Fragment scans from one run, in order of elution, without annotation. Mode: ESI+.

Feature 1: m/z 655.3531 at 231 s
{"mz": [655.3510, 652.3432, 133.0852, 652.8421, 653.3446, 89.0610, 177.1136, 630.3305, 481.2591, 305.1591, 393.2142, 437.2378, 630.8300, 525.2899, 653.8516, 349.1837, 287.1490, 261.1328, 331.1787, 438.2440, 134.0905, 221.1414, 641.3257, 87.0422, 111.0461, 137.0594, 609.3053, 419.2303, 631.3321, 283.1778, 95.0507, 569.3185, 195.1223, 155.0656, 375.2104, 239.1483], "height": [1000, 304, 175, 166, 129, 113, 61, 56, 56, 52, 44, 41, 41, 38, 38, 30, 25, 24, 22, 22, 20, 20, 20, 19, 19, 18, 18, 17, 17, 16, 15, 15, 14, 14, 13, 13]}

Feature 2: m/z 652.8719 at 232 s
{"mz": [133.0852, 89.0606, 177.1121, 437.2355, 393.2125, 481.2588, 243.1248, 525.2835, 349.1835, 287.1489, 155.0696, 419.2315, 239.1484, 175.0963, 305.1574, 261.1320, 111.0430, 331.1782, 87.0453, 195.1227, 199.0966, 375.1983, 630.3405, 217.1045, 134.0883, 283.1779, 327.2040, 482.2652, 350.1900, 630.8299, 394.2112, 137.0588, 569.3097, 463.2584, 173.0748, 376.2055], "height": [1000, 545, 405, 279, 188, 178, 176, 145, 132, 129, 125, 125, 123, 120, 115, 106, 105, 101, 92, 91, 89, 84, 84, 82, 82, 78, 78, 77, 75, 71, 66, 64, 61, 60, 58, 58]}

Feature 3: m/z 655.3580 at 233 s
{"mz": [655.3516, 652.3420, 652.8433, 133.0859, 653.3424, 89.0602, 177.1126, 261.1322, 481.2641, 437.2355, 393.2079, 349.1821, 653.8530, 525.2890, 305.1615, 287.1516, 630.3298, 394.2134, 331.1717, 217.1061, 155.0718, 175.0973, 137.0603, 87.0429, 375.2039, 131.0696, 630.8289, 111.0439, 609.3112, 113.0611, 482.2646, 173.0798, 199.0948, 463.2527, 521.2552, 243.1265], "height": [1000, 328, 186, 105, 100, 45, 39, 36, 32, 30, 28, 27, 23, 22, 20, 19, 17, 14, 13, 13, 12, 12, 11, 11, 11, 9, 9, 9, 9, 9, 8, 8, 8, 8, 8, 7]}

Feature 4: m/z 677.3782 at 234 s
{"mz": [674.3559, 674.8574, 133.0864, 675.3591, 89.0611, 481.2609, 675.8596, 177.1134, 437.2375, 305.1584, 393.2079, 349.1834, 525.2867, 261.1298, 199.0980, 243.1230, 375.2026, 287.1483, 217.1062, 155.0703, 111.0438, 419.2274, 569.3212, 87.0437, 652.3425, 463.2540, 591.2934, 166.0921, 134.0901, 113.0601, 653.3402, 652.8513, 331.1700, 526.2905, 175.0998, 394.2137], "height": [1000, 693, 394, 312, 202, 120, 116, 115, 112, 89, 78, 74, 69, 65, 53, 52, 52, 48, 46, 43, 42, 39, 36, 36, 35, 31, 30, 29, 29, 27, 27, 26, 26, 26, 26, 25]}

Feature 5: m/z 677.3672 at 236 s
{"mz": [677.3634, 674.3540, 674.8582, 675.3591, 133.0851, 89.0593, 393.2099, 437.2363, 481.2652, 349.1836, 525.2894, 305.1575, 177.1128, 675.8566, 87.0457, 261.1299, 482.2657, 569.3153, 287.1513, 144.0772, 243.1224, 155.0707, 463.2533, 134.0880, 217.1055, 350.1874, 438.2404, 375.1934, 526.2872, 306.1592, 95.0493, 199.0948, 175.0965, 547.2737, 131.0706, 137.0589], "height": [1000, 325, 208, 106, 96, 64, 53, 51, 50, 48, 46, 37, 26, 26, 22, 20, 20, 19, 14, 12, 12, 12, 11, 11, 11, 11, 11, 11, 10, 9, 9, 9, 9, 8, 8, 8]}

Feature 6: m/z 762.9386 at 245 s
{"mz": [133.0860, 177.1137, 89.0604, 87.0468, 437.2350, 137.0600, 419.2291, 331.1819, 481.2600, 622.0219, 525.2643, 393.1987, 113.0607, 283.1753], "height": [1000, 252, 240, 155, 115, 110, 105, 95, 95, 90, 89, 87, 81, 78]}

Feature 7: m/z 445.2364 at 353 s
{"mz": [405.2014, 285.2425, 439.1779, 421.1664, 308.9474, 228.9828, 406.2067, 195.0025, 364.9711, 387.1896, 190.9651, 136.9310, 422.1733, 326.9537, 286.2459, 270.9318, 440.1801, 325.2405, 246.9926, 120.9658, 405.1442, 176.9892, 172.9537, 192.9555, 211.2063, 365.1448, 290.9326, 154.9384, 164.0092, 210.9688, 383.1575, 403.1528], "height": [1000, 720, 318, 275, 184, 139, 138, 132, 117, 90, 90, 88, 85, 79, 68, 64, 61, 60, 58, 56, 51, 49, 48, 41, 41, 40, 38, 37, 33, 33, 31, 31]}

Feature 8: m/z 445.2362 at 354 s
{"mz": [405.2020, 285.2440, 308.9442, 421.1642, 439.1779, 387.1900, 195.0020, 286.2474, 228.9781, 120.9672, 406.1999, 364.9650, 325.2340, 326.9556, 172.9555, 246.9910, 270.9271, 440.1865, 422.1748, 154.9414, 211.2058, 236.9073], "height": [1000, 571, 212, 195, 171, 161, 121, 115, 105, 99, 83, 71, 57, 57, 51, 51, 47, 46, 45, 41, 37, 36]}

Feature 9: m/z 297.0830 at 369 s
{"mz": [283.0309, 267.0014, 284.0315, 225.0450, 265.0181, 285.0286, 281.0484, 268.9943, 268.0002, 227.0392, 229.0011, 226.0423, 266.0147, 286.0179], "height": [1000, 574, 379, 332, 332, 252, 221, 158, 119, 75, 72, 71, 70, 66]}

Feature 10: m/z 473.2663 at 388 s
{"mz": [433.2336, 313.2737, 449.1977, 467.2078, 308.9458, 364.9704, 434.2372, 195.0047, 228.9782, 415.2229, 314.2816, 450.2039, 172.9532, 326.9533, 136.9309, 154.9438, 210.9680, 270.9307, 120.9660, 190.9637, 468.2101, 353.2670, 431.1872, 382.9806, 411.1838, 290.9323, 246.9900, 393.1713, 416.2254, 252.9201, 432.1886, 346.9582, 309.9507, 467.1414, 95.0877, 331.2175], "height": [1000, 628, 418, 280, 226, 144, 126, 113, 112, 111, 107, 101, 77, 71, 64, 63, 62, 55, 55, 54, 53, 45, 45, 42, 40, 39, 34, 34, 29, 27, 25, 22, 21, 18, 17, 16]}

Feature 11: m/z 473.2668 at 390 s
{"mz": [433.2313, 313.2743, 449.1979, 467.2073, 308.9464, 415.2207, 195.0042, 364.9697, 434.2339, 450.2032, 314.2794, 228.9798, 326.9558, 468.2178, 270.9288, 353.2680, 154.9414, 210.9662, 172.9545, 136.9320, 246.9886, 290.9366, 431.1890, 190.9639, 145.9973, 393.1749, 382.9812, 239.2326, 120.9658, 451.1988, 346.9590, 85.1007, 416.2292, 313.2124, 295.9613, 252.9189], "height": [1000, 506, 284, 211, 200, 146, 131, 117, 115, 93, 89, 80, 75, 73, 62, 60, 48, 46, 45, 42, 42, 39, 39, 38, 37, 37, 37, 35, 32, 26, 22, 21, 21, 19, 19, 19]}

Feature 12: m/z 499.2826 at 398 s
{"mz": [475.2129, 459.2488, 339.2900, 476.2167, 460.2537, 195.0032, 308.9442, 441.2356, 228.9790, 493.2223, 457.2014, 339.2229, 340.2924, 364.9680, 326.9563, 477.2178, 154.9419, 120.9658, 172.9529, 210.9672, 419.1838, 145.9965, 379.2789, 313.2775, 442.2434, 246.9874, 357.2265, 136.9321, 215.9962, 308.2995, 190.9602, 135.1177, 270.9251, 437.2003, 494.2258, 95.0856], "height": [1000, 982, 432, 234, 120, 116, 110, 109, 101, 79, 75, 70, 69, 61, 52, 43, 38, 36, 35, 35, 29, 29, 29, 26, 24, 24, 23, 23, 21, 19, 19, 18, 18, 17, 17, 16]}

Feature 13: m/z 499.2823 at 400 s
{"mz": [459.2481, 475.2140, 339.2891, 476.2162, 460.2480, 441.2407, 228.9797, 493.2252, 308.9437, 195.0024, 457.2032, 339.2212, 419.1891, 340.2943, 246.9869, 313.2715, 210.9677, 477.2147, 172.9524, 379.2812, 120.9676, 494.2303, 190.9631, 154.9404, 326.9568, 364.9747, 442.2409, 192.9576, 121.1030, 136.9326, 176.9942, 357.2348, 479.2007, 290.9293, 437.1985, 95.0871], "height": [1000, 885, 466, 238, 165, 127, 118, 111, 104, 92, 82, 76, 69, 66, 58, 55, 46, 45, 43, 43, 40, 40, 36, 36, 33, 32, 31, 30, 28, 28, 26, 25, 25, 24, 22, 21]}

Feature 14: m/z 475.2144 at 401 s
{"mz": [339.2903, 475.2137, 308.2942, 339.2267, 109.1025, 98.9829, 136.9284, 190.9667], "height": [1000, 253, 159, 87, 73, 45, 43, 43]}

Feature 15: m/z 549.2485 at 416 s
{"mz": [475.2139, 228.9806, 476.2157, 457.2026, 549.2479, 493.2228, 339.2183, 343.0923, 190.9651, 246.9899, 154.9415, 357.2261, 458.2001], "height": [1000, 225, 173, 147, 109, 91, 87, 87, 82, 77, 60, 55, 46]}

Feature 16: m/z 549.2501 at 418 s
{"mz": [475.2133, 476.2173, 457.2006, 493.2251, 228.9789, 549.2480, 547.3735, 172.9508, 357.2247, 477.2158, 419.1836], "height": [1000, 187, 145, 107, 103, 99, 97, 83, 49, 49, 46]}

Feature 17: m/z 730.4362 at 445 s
{"mz": [730.4393, 283.2655, 727.4286, 284.2648, 727.9263, 133.0885, 728.4274, 305.1572], "height": [1000, 364, 211, 133, 111, 99, 65, 64]}

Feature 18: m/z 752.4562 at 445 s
{"mz": [752.4517, 283.2628, 749.4380, 133.0844, 749.9437, 284.2653, 89.0598, 750.4275, 750.9337], "height": [1000, 368, 206, 81, 62, 57, 55, 48, 46]}

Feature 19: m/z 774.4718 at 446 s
{"mz": [774.4644, 283.2632, 771.4544, 133.0859, 772.4496, 481.2715, 771.9673, 177.1138, 284.2694, 89.0585], "height": [1000, 372, 170, 129, 111, 72, 71, 53, 52, 39]}

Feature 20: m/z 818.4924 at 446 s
{"mz": [818.4916, 283.2620, 815.9910, 133.0844, 815.4799, 284.2628, 816.4813, 177.1099, 309.2776, 89.0597, 239.1542, 525.2886, 311.2860, 481.2651], "height": [1000, 599, 155, 125, 116, 94, 94, 84, 68, 67, 60, 58, 52, 50]}

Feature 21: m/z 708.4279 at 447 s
{"mz": [708.4253, 283.2627, 284.2690, 705.9216, 705.4191, 89.0595, 133.0848, 177.1158, 311.2946, 375.1977, 199.0968], "height": [1000, 423, 148, 135, 129, 111, 93, 55, 44, 42, 39]}

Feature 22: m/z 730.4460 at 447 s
{"mz": [730.4387, 283.2632, 727.9362, 133.0869, 727.4274, 284.2661, 481.2657, 728.4279, 481.3418, 728.9291, 177.1139, 309.2792], "height": [1000, 518, 171, 144, 124, 110, 81, 55, 49, 49, 43, 40]}

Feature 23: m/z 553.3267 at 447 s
{"mz": [553.3266, 255.2335, 283.2653], "height": [1000, 212, 82]}

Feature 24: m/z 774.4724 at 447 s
{"mz": [774.4655, 283.2635, 771.9615, 133.0847, 771.4575, 284.2673, 177.1124, 481.2610, 89.0597, 772.4663, 772.9581, 283.1752], "height": [1000, 418, 159, 149, 146, 76, 66, 51, 40, 36, 31, 28]}

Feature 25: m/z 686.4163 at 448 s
{"mz": [686.4155, 283.2624, 133.0873, 683.9012, 683.4029, 309.2755, 177.1133, 89.0602, 284.2604], "height": [1000, 312, 176, 104, 103, 69, 42, 36, 34]}

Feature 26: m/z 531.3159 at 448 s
{"mz": [531.3153, 255.2325, 256.2323, 283.2613, 155.0720], "height": [1000, 249, 91, 42, 35]}

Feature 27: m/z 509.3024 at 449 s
{"mz": [509.3017, 255.2330, 507.2835, 506.2902, 256.2376, 339.2895, 207.0570, 277.0958, 507.3376], "height": [1000, 356, 80, 65, 61, 61, 59, 59, 55]}

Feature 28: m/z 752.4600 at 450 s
{"mz": [752.4514, 283.2639, 749.9445, 749.4474, 133.0846, 284.2671, 750.4426, 177.1130, 89.0599, 437.2321, 309.2848, 287.1479, 481.2625, 750.9456, 393.2064, 525.2998, 331.1818, 730.4376, 619.3082, 311.2965], "height": [1000, 442, 138, 134, 125, 101, 65, 44, 43, 27, 27, 25, 25, 24, 21, 20, 20, 19, 18, 17]}

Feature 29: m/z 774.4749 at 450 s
{"mz": [774.4665, 283.2639, 133.0874, 771.9552, 284.2673, 771.4565, 772.4646, 177.1110, 89.0592, 772.9622, 437.2395, 481.2615, 144.0780, 309.2799, 375.2037, 525.2894, 708.9183, 752.4609, 221.1351, 199.1000, 419.2295, 569.2797], "height": [1000, 453, 108, 108, 103, 88, 61, 47, 42, 40, 26, 25, 21, 19, 17, 17, 15, 15, 15, 15, 15, 14]}

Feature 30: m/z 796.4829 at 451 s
{"mz": [796.4776, 283.2638, 793.9700, 793.4722, 794.4782, 284.2649, 133.0860, 89.0604, 255.2319, 177.1115, 256.2410, 507.2833, 349.1843, 708.4283, 243.1256, 309.2813, 663.3283, 291.2326, 481.2678, 749.4134, 219.1187, 730.9342, 285.2733, 437.2248, 730.4374, 587.4103, 525.2887, 619.8075], "height": [1000, 420, 138, 122, 103, 91, 85, 61, 55, 40, 24, 21, 20, 19, 18, 18, 16, 16, 15, 14, 13, 13, 13, 13, 13, 12, 12, 12]}

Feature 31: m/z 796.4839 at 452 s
{"mz": [796.4789, 283.2638, 793.9774, 793.4689, 284.2672, 133.0854, 255.2333, 794.4739, 177.1140, 794.9764, 285.2709, 89.0607, 525.2919, 305.1553, 311.2945, 481.2660, 663.3267, 437.2344, 752.4435, 569.3143, 774.4721, 309.2784, 774.9660, 419.2307, 269.1445, 131.0684, 256.2411, 376.2065, 287.1428, 113.0583, 261.1355, 137.0632, 199.1001, 243.1159, 349.1784, 507.2851], "height": [1000, 573, 164, 119, 117, 102, 63, 62, 44, 33, 28, 26, 25, 20, 20, 20, 20, 19, 19, 18, 18, 17, 17, 17, 16, 15, 15, 15, 14, 14, 14, 14, 14, 14, 13, 13]}

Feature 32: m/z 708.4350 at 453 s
{"mz": [708.4263, 283.2642, 705.4165, 284.2676, 133.0854, 705.9207, 255.2326, 706.4144, 177.1133, 393.2159, 89.0633, 437.2391, 706.9253, 706.7569, 309.2813, 239.2402, 287.1518, 525.2924, 705.3494, 575.2827, 123.1156, 155.0719, 285.2686, 481.2616, 683.9096, 331.1754, 261.1356, 310.2813, 697.3890, 283.1784, 665.0646, 375.2065, 175.0973, 134.0894], "height": [1000, 585, 179, 113, 104, 99, 60, 56, 32, 27, 27, 26, 25, 24, 21, 19, 19, 17, 17, 17, 16, 16, 16, 16, 16, 15, 15, 14, 14, 12, 12, 12, 12, 11]}

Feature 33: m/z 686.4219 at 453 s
{"mz": [686.4147, 283.2642, 683.4041, 133.0853, 284.2674, 683.9038, 309.2803, 89.0604, 177.1122, 684.3992, 684.9073, 665.0530, 664.7317, 437.2289, 155.0679, 375.2066, 95.0845, 285.2721, 277.1022, 331.1703, 311.2906, 287.1448, 87.0413, 221.1379, 137.1307, 261.1331, 310.2798, 199.0991, 393.2118, 481.2515, 131.0658, 533.2772, 178.1193, 664.3964], "height": [1000, 629, 153, 142, 124, 120, 92, 80, 53, 43, 39, 28, 27, 25, 18, 18, 18, 17, 17, 16, 16, 16, 15, 15, 15, 15, 15, 14, 14, 14, 14, 14, 14, 14]}

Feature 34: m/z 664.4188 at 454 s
{"mz": [283.2634, 661.3931, 661.8915, 309.2814, 133.0853, 284.2686, 662.3832, 437.2334, 177.1156, 331.1781, 131.0721, 287.1469, 525.2956, 255.2333, 89.0591, 622.0237, 662.7198, 239.2346, 419.2296, 155.0673, 310.2784, 481.2658, 261.1284, 533.2739, 653.3286, 662.8992, 285.2651], "height": [1000, 312, 216, 176, 152, 128, 91, 69, 62, 54, 46, 45, 42, 40, 40, 39, 38, 36, 36, 35, 33, 30, 29, 29, 29, 29, 28]}

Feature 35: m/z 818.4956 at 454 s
{"mz": [818.4902, 283.2639, 284.2672, 133.0856, 815.4796, 815.9839, 816.4809, 177.1121, 255.2323, 730.4350, 309.2787, 89.0606, 481.2622, 349.1844, 796.4725, 287.1516, 569.3176, 685.3549, 816.9762, 305.1602, 525.2874, 787.4656, 393.2120, 752.4589, 774.9662, 437.2522, 283.1715, 774.4575, 358.9550, 752.9550, 463.2599, 753.4566, 239.1488], "height": [1000, 495, 137, 115, 108, 106, 47, 43, 38, 32, 28, 28, 25, 23, 22, 20, 20, 19, 18, 18, 17, 17, 14, 14, 14, 14, 13, 13, 13, 13, 13, 12, 12]}

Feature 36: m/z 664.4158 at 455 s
{"mz": [283.2644, 661.3898, 284.2671, 661.8918, 133.0850, 309.2793, 177.1122, 662.7143, 89.0594, 310.2842, 662.3957, 255.2309, 243.1269, 662.4552, 331.1779, 111.0428, 137.0577, 155.0716, 90.0655, 437.2338, 525.2932, 662.8970, 285.2692, 95.0856, 109.1004, 287.1506, 622.0524, 131.0665, 614.3304], "height": [1000, 262, 206, 204, 195, 130, 85, 80, 78, 62, 55, 49, 48, 41, 39, 36, 34, 34, 34, 34, 33, 32, 32, 30, 29, 29, 27, 25, 24]}

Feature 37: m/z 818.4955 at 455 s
{"mz": [818.4915, 283.2636, 284.2692, 815.9829, 815.4821, 255.2328, 133.0865, 816.4827, 816.9947, 309.2799, 177.1119, 787.4721, 393.2093, 285.2692, 311.2905, 525.2959, 796.4695, 730.4432, 752.9561, 752.4449, 419.2327, 587.4099, 787.9704, 349.1841, 804.4542, 89.0585, 774.9652, 481.2635, 685.3403, 256.2349, 310.2874, 793.4685, 675.4651, 283.1838, 131.0689, 619.7975], "height": [1000, 463, 151, 131, 119, 87, 68, 62, 48, 47, 43, 33, 30, 25, 24, 24, 24, 20, 20, 19, 18, 18, 18, 18, 16, 16, 16, 16, 16, 16, 15, 15, 14, 14, 14, 14]}

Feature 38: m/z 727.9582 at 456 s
{"mz": [283.2638, 284.2677, 133.0856, 89.0612, 177.1146, 309.2764, 109.1021, 708.7451, 481.2588, 393.2116, 525.2953, 375.2069, 311.2910, 155.0707, 199.0974, 239.2401, 87.0461, 261.1343, 437.2373, 134.0878, 709.0876, 175.0971, 125.0647, 569.3085, 705.4281, 692.0765, 313.1689, 642.3875, 287.1479, 419.2342, 305.1575, 686.4176, 709.4291, 455.3411, 726.4007, 95.0490], "height": [1000, 192, 127, 68, 46, 30, 29, 29, 27, 26, 24, 24, 23, 22, 21, 21, 21, 19, 19, 19, 18, 17, 17, 16, 16, 16, 16, 16, 15, 15, 14, 14, 14, 14, 14, 14]}

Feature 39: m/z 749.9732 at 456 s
{"mz": [283.2645, 133.0853, 284.2674, 89.0598, 177.1127, 287.1481, 481.2610, 311.2949, 155.0705, 239.2382, 285.2675, 131.0705, 437.2324, 375.2054, 309.2814, 708.4262, 463.2617, 419.2281, 175.1002, 331.1751, 221.1403, 393.2068, 599.2982, 747.4425, 283.1784, 111.0430, 195.1204, 553.2712, 305.1565, 255.2328, 727.4251], "height": [1000, 172, 164, 61, 59, 39, 37, 34, 31, 29, 29, 26, 25, 24, 24, 22, 19, 18, 18, 18, 17, 17, 17, 16, 16, 16, 16, 16, 15, 15, 14]}

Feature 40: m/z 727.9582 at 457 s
{"mz": [283.2640, 284.2678, 133.0854, 89.0607, 255.2316, 177.1144, 419.2291, 285.2679, 331.1771, 437.2397, 239.2369, 375.2029, 481.2570, 137.0590, 199.0979, 724.4215, 175.0949, 708.7530, 349.1836, 525.2806, 269.1332, 393.2000, 309.2803, 287.1495, 724.7635, 642.3869, 661.8958], "height": [1000, 207, 162, 99, 76, 43, 30, 27, 27, 26, 23, 22, 21, 21, 21, 18, 18, 17, 17, 17, 16, 16, 16, 15, 15, 14, 14]}

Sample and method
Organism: Leptospira
MS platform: maXis
Strain: Paris
Method: C18 LC-MS/MS positive mode, maXis
Medium: medium with vitamin B12
Title: Leptospira-media-test
Tags: Leptospira media
